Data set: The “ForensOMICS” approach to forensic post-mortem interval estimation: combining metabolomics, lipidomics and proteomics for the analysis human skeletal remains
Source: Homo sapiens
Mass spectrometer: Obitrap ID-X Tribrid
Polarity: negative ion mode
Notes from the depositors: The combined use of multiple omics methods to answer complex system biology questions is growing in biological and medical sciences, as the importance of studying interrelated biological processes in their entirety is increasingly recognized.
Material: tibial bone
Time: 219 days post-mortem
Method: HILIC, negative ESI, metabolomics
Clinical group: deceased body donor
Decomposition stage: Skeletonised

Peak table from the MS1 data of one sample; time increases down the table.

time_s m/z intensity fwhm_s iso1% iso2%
131 774.093 3.5e4 5 68 -
131 383.315 3.1e4 11 - -
131 651.471 3.0e4 4 - -
131 649.086 2.9e4 7 - -
132 807.510 9.7e4 9 57 -
132 655.415 9.2e4 6 35 -
132 421.046 5.5e4 6 - -
132 676.105 4.6e4 6 - -
132 728.480 4.5e4 8 - -
132 667.404 4.1e4 3 - -
132 433.100 3.5e4 6 - -
132 757.513 3.8e4 5 - -
132 778.530 3.7e4 7 - -
132 479.015 3.4e4 4 - -
132 450.261 3.2e4 7 - -
133 473.328 6.9e4 7 43 -
133 741.492 6.4e4 8 49 -
133 645.387 4.5e4 8 - -
134 751.520 1.0e5 9 55 -
134 465.320 9.6e4 6 27 -
134 394.294 6.4e4 6 - -
134 395.242 4.0e4 6 - -
134 375.165 6.6e4 5 - -
134 770.525 5.4e4 6 56 -
134 821.522 4.9e4 6 54 -
134 513.080 4.6e4 4 - -
134 564.328 4.5e4 5 41 -
134 438.261 3.5e4 8 - -
134 515.375 2.7e4 4 - -
135 730.997 6.3e4 6 - -
135 511.083 4.8e4 5 - -
135 367.082 4.1e4 7 - -
135 792.545 2.9e4 2 - -
135 743.506 1.4e5 6 52 40
135 867.511 8.3e4 6 50 37
135 962.502 6.9e4 7 61 -
135 456.342 3.0e4 9 - -
136 363.822 6.7e4 5 - -
136 627.144 5.5e4 5 39 -
136 610.415 5.4e4 6 - -
136 365.820 4.9e4 5 - -
136 930.491 4.3e4 7 - -
136 485.328 4.0e4 5 - -
136 530.252 3.5e4 5 - -
136 957.511 3.3e4 5 - -
136 1030.488 3.0e4 5 - -
136 519.404 3.0e4 7 - -
136 475.341 1.5e5 6 32 -
136 521.419 6.2e4 8 - -
136 522.422 3.9e4 8 - -
136 779.457 2.8e4 5 - -
136 367.816 2.7e4 4 - -
137 445.258 1.3e5 39 - -
137 623.432 1.2e5 15 40 -
137 727.440 3.2e4 5 - -
138 421.297 7.0e4 40 - -
138 516.281 4.4e4 5 - -
138 515.096 3.5e4 5 - -
138 513.099 3.4e4 5 - -
138 399.321 3.4e4 6 - -
138 765.534 3.2e4 5 - -
138 460.305 1.2e5 6 35 -
138 428.315 5.9e4 6 36 -
138 479.336 4.4e4 8 36 -
138 687.128 4.3e4 6 56 -
138 773.445 4.0e4 6 - -
138 651.370 3.1e4 8 - -
138 725.425 3.1e4 5 - -
139 510.342 4.3e4 6 - -
139 487.344 4.1e4 5 - -
139 605.334 3.3e4 19 - -
139 464.276 3.1e4 7 - -
139 477.392 3.0e4 9 - -
139 706.454 3.5e4 5 - -
139 380.315 3.4e4 10 - -
140 497.091 5.7e4 5 - -
141 397.330 1.4e5 6 25 -
141 507.120 1.3e5 5 41 32
141 446.261 3.7e4 20 - -
141 655.441 3.7e4 6 - -
141 559.045 3.3e4 4 - -
141 593.332 5.5e4 3 - -
141 516.352 4.0e4 6 - -
141 499.088 3.4e4 4 35 -
142 1049.001 4.9e4 4 - -
142 613.334 4.8e4 5 - -
142 479.138 4.7e4 5 - -
142 525.323 4.2e4 6 - -
142 618.439 3.7e4 5 - -
142 517.352 3.5e4 15 - -
142 481.135 3.3e4 4 - -
142 1008.556 3.0e4 6 - -
142 491.248 2.7e4 16 - -
142 724.465 1.3e5 6 44 20
142 654.407 6.0e4 6 - -
142 574.453 3.8e4 15 - -
142 647.107 3.5e4 4 48 79
143 1031.058 1.4e5 6 77 -
143 459.273 5.2e4 6 - -
143 1032.561 5.0e4 8 80 -
143 451.341 6.0e4 5 - -
143 391.250 4.8e4 6 34 -
143 491.339 4.3e4 34 - -
143 394.331 4.1e4 6 - -
143 750.123 4.0e4 7 65 -
143 457.315 3.7e4 6 - -
143 492.316 3.6e4 5 - -
143 471.367 3.4e4 5 - -
143 435.346 3.3e4 15 - -
143 687.412 3.2e4 15 - -
144 540.328 1.6e5 6 31 -
144 669.456 1.5e5 5 43 9
144 653.403 1.5e5 5 - -
144 1032.060 8.5e4 8 48 -
144 593.476 7.5e4 19 - -
144 613.393 5.6e4 15 46 -
144 511.307 4.8e4 6 - -
144 506.331 4.6e4 6 - -
144 847.110 4.4e4 6 71 53
144 674.126 4.0e4 8 59 35
144 507.331 3.6e4 9 - -
144 603.406 3.6e4 15 - -
144 604.408 3.3e4 8 - -
145 769.411 4.5e4 5 55 -
145 740.436 3.2e4 5 - -
145 447.062 1.5e5 8 40 26
145 733.134 1.0e5 6 63 48
145 522.326 7.3e4 5 48 -
145 412.121 6.8e4 39 - -
145 815.401 6.6e4 6 48 -
145 419.335 6.0e4 6 - -
145 657.136 5.8e4 5 59 51
145 1038.066 3.9e4 11 65 -
146 566.344 9.3e4 6 - -
146 452.276 7.7e4 6 29 -
146 730.327 6.9e4 19 - -
146 489.320 5.5e4 11 - -
146 443.347 4.2e4 5 - -
146 608.318 4.1e4 7 - -
146 806.623 3.7e4 12 - -
146 415.319 3.3e4 10 - -
146 750.479 2.9e4 5 - -
146 503.336 2.8e4 4 - -
146 591.460 7.9e4 35 45 35
146 594.480 3.9e4 20 - -
146 523.434 3.4e4 16 - -
146 769.523 3.2e4 14 - -
148 639.410 1.2e5 13 37 -
148 411.346 8.0e4 6 21 -
148 779.551 5.2e4 6 52 -
148 519.171 4.5e4 9 32 -
148 731.329 3.7e4 25 - -
148 777.535 2.9e4 7 - -
148 478.292 6.9e4 6 29 -
148 463.287 5.7e4 6 - -
148 422.325 3.8e4 5 - -
148 1038.565 2.9e4 6 - -
149 576.428 9.3e4 6 39 -
149 479.328 8.8e4 4 31 -
149 549.235 5.3e4 5 - -
149 467.318 5.2e4 11 - -
149 701.283 3.8e4 4 63 -
149 471.346 3.8e4 18 - -
149 763.444 3.1e4 3 77 -
149 617.382 3.3e4 8 - -
149 774.375 3.0e4 19 - -
149 377.300 2.9e4 14 - -
150 581.451 4.2e4 6 39 -
150 608.440 3.4e4 28 - -
150 355.320 1.3e5 5 - -
150 487.344 1.1e5 5 24 -
150 701.162 4.5e4 6 57 41
150 595.491 4.5e4 13 - -
150 461.325 4.1e4 8 - -
150 499.176 3.5e4 4 - -
150 637.393 3.2e4 15 - -
150 445.330 2.9e4 5 - -
151 493.067 1.6e5 9 40 24
151 465.301 6.2e4 6 - -
151 551.466 3.8e4 6 - -
151 775.386 3.2e4 5 - -
152 553.034 5.2e4 5 31 -
152 650.865 2.9e4 32 - -
152 408.011 4.5e4 4 - -
152 579.224 3.2e4 6 - -
152 552.347 2.9e4 4 - -
153 503.409 9.2e4 12 41 -
153 530.368 6.9e4 34 - -
153 547.401 4.4e4 8 53 -
153 583.437 3.3e4 28 - -
153 697.407 3.1e4 36 - -
153 615.409 8.8e4 15 - -
153 406.013 7.2e4 5 - -
153 671.381 3.7e4 19 - -
153 452.226 3.0e4 8 - -
153 581.422 3.0e4 24 - -
153 484.360 2.7e4 5 - -
154 566.178 6.1e4 4 - -
154 506.289 5.8e4 6 43 -
154 406.269 4.2e4 9 - -
